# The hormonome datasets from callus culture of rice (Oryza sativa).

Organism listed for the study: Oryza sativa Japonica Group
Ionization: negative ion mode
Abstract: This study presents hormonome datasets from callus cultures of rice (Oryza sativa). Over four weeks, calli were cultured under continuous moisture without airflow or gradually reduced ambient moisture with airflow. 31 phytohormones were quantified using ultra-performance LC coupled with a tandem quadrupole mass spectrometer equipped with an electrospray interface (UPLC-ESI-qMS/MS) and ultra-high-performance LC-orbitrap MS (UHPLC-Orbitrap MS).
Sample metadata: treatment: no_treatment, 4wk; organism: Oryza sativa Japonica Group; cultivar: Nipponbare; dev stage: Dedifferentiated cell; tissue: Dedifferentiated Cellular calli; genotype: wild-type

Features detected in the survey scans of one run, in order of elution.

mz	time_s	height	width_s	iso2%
263.140	868	2.7e3	9	-
269.212	869	6.0e3	179	-
263.056	869	2.5e3	2	-
263.165	869	1.2e3	2	-
269.151	870	1.6e3	4	-
209.072	871	1.5e3	3	-
208.985	872	2.0e3	6	-
209.155	872	2.6e3	4	-
209.101	872	1.5e3	12	-
214.063	874	1.9e3	4	-
214.003	874	2.0e3	4	-
214.117	876	1.6e6	6	-
209.094	878	1.4e4	8	-
214.133	880	1.4e4	3	-
208.940	880	1.3e3	6	-
214.145	881	3.5e6	6	-
209.057	882	1.6e3	16	-
209.067	885	1.0e4	149	-
214.109	886	3.4e4	8	-
209.155	891	2.9e3	8	-
209.050	893	1.0e3	5	-
214.072	894	1.2e3	3	-
209.101	895	6.4e3	8	-
209.013	895	1.4e3	2	-
214.153	896	1.2e3	4	-
214.081	896	1.2e3	8	-
214.036	896	1.1e3	4	-
214.063	897	1.1e3	5	-
214.003	901	1.8e3	16	-
214.088	904	1.0e3	3	-
209.082	905	2.7e4	10	-
214.117	909	5.8e5	6	-
214.150	910	1.4e5	7	-
209.014	912	8.3e2	3	-
214.138	912	2.2e3	4	-
214.063	915	1.9e3	10	-
209.093	915	2.3e4	8	-
209.101	918	1.2e3	2	-
214.145	920	1.1e5	8	-
214.072	922	1.6e3	8	-
214.003	922	1.7e3	13	-
209.101	922	1.1e3	8	-
209.057	923	1.5e3	16	-
214.091	924	2.7e3	5	-
214.063	925	1.3e3	10	-
209.029	926	7.0e2	3	-
214.080	929	1.4e3	17	-
208.985	929	1.4e3	12	-
209.155	930	1.7e3	16	-
209.101	931	9.0e2	3	-
214.072	931	1.5e3	14	-
214.036	931	9.8e2	3	-
214.080	939	1.2e3	11	-
214.153	940	2.1e3	5	-
209.057	942	1.7e3	3	-
214.117	944	1.7e4	11	-
214.072	946	1.2e3	4	-
209.155	946	1.4e3	11	-
214.036	948	1.1e3	3	-
209.050	948	7.1e2	2	-
214.003	950	2.1e3	7	-
209.119	952	2.4e4	36	-
214.072	954	1.4e3	9	-
209.102	955	2.0e4	8	-
209.009	957	4.5e3	32	-
214.153	958	1.7e3	4	-
209.021	960	7.5e2	2	-
214.181	960	1.2e3	3	-
209.155	962	9.8e2	3	-
214.080	962	8.8e2	3	-
214.003	963	1.8e3	3	-
209.021	964	1.1e3	2	-
209.072	965	3.1e3	7	-
214.153	966	1.3e3	4	-
214.080	967	1.1e3	3	-
209.082	967	2.1e5	7	-
209.101	968	3.0e4	7	-
214.036	968	1.1e3	3	-
214.003	969	2.0e3	2	-
209.155	972	1.8e3	10	-
209.056	976	1.4e3	3	-
214.153	976	2.2e3	3	-
214.072	976	1.5e3	15	-
214.003	977	2.0e3	16	-
214.063	977	1.6e3	8	-
209.014	979	9.3e2	2	-
214.153	979	1.7e3	4	-
214.063	983	1.6e3	3	-
214.080	984	1.1e3	3	-
214.036	984	1.0e3	3	-
214.153	985	2.3e3	5	-
209.102	985	1.5e3	4	-
209.045	986	5.7e3	149	-
209.014	987	1.3e3	5	-
214.145	988	1.9e5	8	-
209.155	990	1.1e3	10	-
214.003	990	1.9e3	6	-
214.063	992	1.4e3	5	-
214.153	993	3.0e3	6	-
209.021	993	1.4e3	2	-
209.101	995	8.8e2	5	-
208.985	996	1.6e3	3	-
209.050	996	8.3e2	3	-
214.063	997	1.4e3	2	-
214.036	999	1.4e3	4	-
214.072	1000	1.7e3	12	-
214.124	1003	3.7e3	7	-
209.057	1003	1.8e3	13	-
214.153	1003	4.0e3	7	-
209.101	1004	1.0e3	3	-
214.063	1005	1.6e3	6	-
214.153	1006	2.6e3	4	-
209.005	1006	6.1e3	149	-
209.014	1006	1.1e3	7	-
214.081	1007	1.2e3	3	-
209.102	1008	8.9e2	3	-
214.036	1009	9.7e2	3	-
214.153	1010	2.0e3	2	-
214.072	1010	1.3e3	5	-
214.153	1012	2.6e3	2	-
208.985	1012	1.4e3	7	-
209.155	1013	6.2e3	9	-
209.014	1014	1.0e3	6	-
214.036	1014	1.0e3	7	-
214.072	1015	1.1e3	7	-
214.153	1015	2.5e3	3	-
208.940	1018	3.2e3	40	-
209.021	1019	8.9e2	2	-
214.081	1019	9.7e2	2	-
209.101	1019	1.3e3	4	-
214.153	1020	2.1e3	3	-
333.219	1022	3.0e3	16	-
331.141	1022	1.4e4	22	-
331.072	1022	5.8e3	6	-
331.192	1022	3.3e3	3	-
331.192	1025	3.3e3	4	-
333.183	1025	6.3e3	14	-
333.255	1026	2.2e3	5	-
333.111	1028	2.1e3	5	-
333.147	1029	5.8e3	15	-
333.208	1032	1.9e3	7	-
333.100	1033	1.5e3	8	-
333.256	1036	1.8e4	5	-
331.249	1036	6.6e5	5	-
333.111	1039	1.6e3	2	-
331.156	1039	6.4e3	12	-
333.229	1039	4.1e3	21	-
331.000	1041	1.5e4	29	-
331.204	1042	7.4e3	2	-
333.120	1046	4.1e3	60	-
331.214	1047	2.6e5	8	-
333.219	1048	6.2e3	8	-
333.031	1049	5.0e3	7	-
333.245	1049	8.3e4	13	-
331.240	1050	1.0e7	15	-
333.138	1052	5.7e4	10	-
331.141	1053	3.5e4	8	-
333.192	1054	2.9e5	8	-
331.177	1054	1.2e5	9	-
331.000	1055	1.7e4	56	-
333.229	1056	2.3e3	9	-
333.147	1056	2.8e3	7	-
333.077	1057	1.2e4	5	-
333.100	1057	2.8e3	8	-
331.062	1057	1.0e4	3	-
331.159	1057	5.9e3	3	-
331.256	1061	3.1e4	7	-
331.219	1061	4.2e4	8	-
331.261	1062	4.8e4	8	-
331.223	1062	3.3e4	6	-
333.208	1063	2.4e3	3	-
331.141	1063	1.2e4	5	-
331.152	1067	3.0e4	8	-
333.183	1067	3.2e3	13	-
333.100	1067	1.3e3	3	-
333.208	1069	2.1e3	6	-
331.260	1070	2.6e4	8	-
331.266	1070	9.1e3	3	-
333.051	1076	1.9e3	4	-
333.207	1078	3.1e3	5	-
333.255	1078	3.1e3	2	-
331.054	1079	4.0e3	9	-
331.062	1079	1.7e4	9	-
333.168	1080	1.8e6	8	-
331.096	1082	1.4e3	2	-
333.151	1082	3.5e3	3	-
331.193	1083	2.2e3	9	-
331.156	1083	1.3e4	9	-
331.193	1086	2.5e3	4	-
333.219	1086	3.7e3	9	-
333.101	1087	3.2e3	9	-
333.111	1087	1.8e3	3	-
333.284	1087	2.3e3	6	-
333.256	1091	8.7e3	8	-
333.208	1091	1.7e4	7	-
331.249	1092	3.6e5	7	-
333.183	1093	3.3e3	4	-
331.177	1094	9.2e4	12	-
333.192	1095	5.4e4	11	-
333.157	1095	7.7e3	24	-
333.183	1097	2.6e3	14	-
333.219	1098	1.8e3	5	-
331.120	1100	5.2e3	19	-
331.203	1102	1.2e4	12	-
333.111	1102	1.9e3	4	-
331.240	1103	6.9e4	9	-
333.229	1103	4.7e3	16	-
333.077	1104	3.3e3	7	-
333.220	1104	1.4e3	5	-
331.168	1107	2.5e3	8	-
331.193	1108	1.9e3	5	-
333.023	1108	1.7e3	3	-
333.219	1109	2.1e3	2	-
331.077	1109	2.9e3	4	-
322.130	1112	2.8e4	6	-
328.159	1113	4.0e3	5	-
328.122	1113	2.4e3	3	-
322.151	1114	2.1e3	4	-
328.222	1115	1.2e6	29	-
328.122	1116	2.4e3	5	-
322.139	1117	1.4e3	3	-
322.115	1118	1.7e3	3	-
322.151	1119	1.8e3	4	-
328.177	1120	1.1e4	13	-
328.238	1123	4.1e3	4	-
328.242	1124	6.2e3	6	-
322.167	1128	2.3e4	9	-
322.130	1130	1.8e4	8	-
328.149	1130	1.6e3	4	-
328.140	1130	5.0e3	19	-
322.151	1131	1.4e3	3	-
328.196	1131	1.6e3	2	-
328.242	1133	3.9e3	4	-
328.122	1134	2.5e3	5	-
328.168	1135	1.4e3	2	-
328.242	1135	4.0e3	6	-
328.202	1136	4.2e3	9	-
322.188	1137	6.6e3	4	-
328.157	1141	2.1e3	2	-
322.203	1141	4.9e4	8	-
328.248	1141	2.2e3	5	-
322.187	1143	1.6e3	2	-
328.149	1146	3.9e3	11	-
328.249	1146	2.7e3	4	-
328.159	1147	2.1e3	3	-
322.212	1148	1.4e3	4	-
328.248	1149	2.7e3	3	-
322.094	1150	2.3e3	10	-
322.151	1151	2.1e3	5	-
328.121	1152	3.1e3	14	-
322.115	1152	1.4e3	3	-
328.242	1156	6.3e3	4	-
328.201	1156	6.2e3	8	-
328.168	1157	1.5e3	5	-
322.175	1159	2.2e4	20	-
328.177	1162	8.5e3	11	-
328.149	1163	1.8e3	2	-
328.123	1168	6.0e4	8	-
322.130	1168	8.3e3	12	-
322.094	1170	1.3e3	3	-
328.223	1173	3.7e6	9	-
328.239	1175	1.5e4	4	-
322.203	1176	2.8e5	9	-
328.123	1180	7.9e4	8	-
328.238	1183	3.6e3	9	-
328.202	1183	4.6e3	3	-
322.175	1191	1.9e4	12	-
322.115	1194	1.7e3	3	-
322.130	1196	2.9e3	9	-
322.166	1199	2.6e4	8	-
328.168	1201	1.5e3	3	-
322.137	1203	1.2e4	8	-
328.123	1204	2.7e4	9	-
322.259	1206	3.1e3	6	-
328.141	1210	8.2e3	9	-
328.149	1210	1.5e3	2	-
322.212	1210	1.4e3	2	-
322.188	1213	1.5e4	7	-
322.259	1221	1.1e3	3	-
328.156	1223	3.1e3	8	-
322.094	1225	1.2e3	2	-
322.151	1228	1.3e3	2	-
